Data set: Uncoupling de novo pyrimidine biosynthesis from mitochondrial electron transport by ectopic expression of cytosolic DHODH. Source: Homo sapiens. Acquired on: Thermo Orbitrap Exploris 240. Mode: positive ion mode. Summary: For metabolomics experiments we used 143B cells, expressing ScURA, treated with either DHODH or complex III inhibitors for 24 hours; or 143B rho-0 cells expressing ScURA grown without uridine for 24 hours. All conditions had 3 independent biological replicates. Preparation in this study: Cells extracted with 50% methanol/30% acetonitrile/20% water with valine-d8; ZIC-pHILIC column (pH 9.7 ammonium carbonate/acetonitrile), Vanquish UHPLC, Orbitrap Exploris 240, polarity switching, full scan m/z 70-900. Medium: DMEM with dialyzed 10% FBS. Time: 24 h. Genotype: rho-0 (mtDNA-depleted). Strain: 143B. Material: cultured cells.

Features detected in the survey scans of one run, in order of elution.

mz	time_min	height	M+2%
784.585	4.27	6.1e4	-
85.076	4.30	1.8e5	-
209.092	4.32	1.1e6	-
192.066	4.32	3.5e5	-
231.074	4.32	1.0e5	-
211.069	4.33	1.6e5	-
253.056	4.33	8.9e4	-
195.996	4.35	5.6e4	-
212.089	4.40	1.0e5	-
195.123	4.41	3.9e5	-
327.091	4.41	7.7e4	-
172.060	4.43	8.1e4	-
212.088	4.43	7.3e4	-
189.087	4.44	4.6e5	5
127.073	4.44	2.3e5	-
190.107	4.47	7.9e5	-
132.108	4.47	9.9e4	-
118.086	4.49	4.1e5	-
371.237	4.49	1.3e5	-
192.024	4.49	1.0e5	-
425.301	4.51	8.4e4	-
329.143	4.52	9.0e4	-
176.066	4.54	3.9e5	-
387.154	4.54	7.7e4	-
185.048	4.54	6.4e4	-
212.098	4.55	2.2e5	-
69.070	4.55	1.8e5	-
212.102	4.55	8.4e4	-
787.605	4.55	7.3e4	-
343.190	4.55	6.8e4	-
85.076	4.57	6.4e5	-
103.087	4.57	2.7e5	-
117.139	4.57	1.3e5	-
216.058	4.58	7.0e4	-
331.202	4.58	5.9e4	-
190.107	4.60	8.8e5	-
212.090	4.60	1.1e5	-
389.203	4.60	5.5e4	-
132.105	4.61	3.1e5	-
269.088	4.63	7.6e4	-
291.070	4.66	2.9e5	-
190.107	4.68	8.7e5	-
104.053	4.68	6.4e5	-
307.044	4.68	1.1e5	-
137.046	4.68	7.8e4	-
405.110	4.71	7.4e4	-
148.043	4.72	1.1e5	-
102.055	4.74	1.3e5	-
135.028	4.74	7.6e4	-
104.053	4.75	9.0e5	-
194.022	4.75	4.1e5	5
176.038	4.75	8.8e4	-
151.055	4.75	7.4e4	-
166.053	4.75	7.1e4	-
234.015	4.75	5.4e4	-
374.037	4.77	8.1e4	-
152.063	4.79	7.3e4	-
151.058	4.80	1.2e5	-
150.055	4.82	1.3e5	-
134.035	4.82	1.0e5	-
195.123	4.85	4.0e5	-
388.190	4.86	9.3e4	-
133.134	4.88	8.5e4	-
227.064	4.88	6.5e4	-
258.108	4.91	1.4e5	-
212.090	4.93	1.1e5	-
280.090	4.93	7.2e4	-
774.122	4.93	5.9e4	-
300.981	4.94	7.8e4	-
541.052	4.94	7.0e4	-
203.004	4.96	3.4e5	-
594.107	4.96	1.6e5	-
342.203	4.96	1.0e5	-
139.050	4.97	2.8e5	-
157.061	4.97	6.5e4	-
361.037	4.99	5.8e5	-
310.140	5.00	2.7e5	-
415.096	5.00	6.7e4	-
213.123	5.02	1.4e5	-
383.019	5.04	4.0e5	-
205.102	5.04	7.6e4	-
188.075	5.04	7.4e4	-
249.061	5.05	4.4e5	-
227.079	5.05	3.0e5	-
243.053	5.05	1.6e5	-
218.092	5.05	8.7e4	-
206.094	5.05	7.6e4	-
398.993	5.05	7.0e4	-
431.169	5.05	5.8e4	-
409.187	5.07	2.2e5	-
304.010	5.07	1.3e5	-
407.094	5.07	1.3e5	-
146.060	5.07	1.1e5	-
443.229	5.07	9.8e4	-
221.092	5.07	8.3e4	-
429.076	5.07	7.5e4	-
362.040	5.07	7.3e4	-
159.092	5.08	6.6e5	-
416.185	5.10	2.1e5	-
205.091	5.10	8.4e4	-
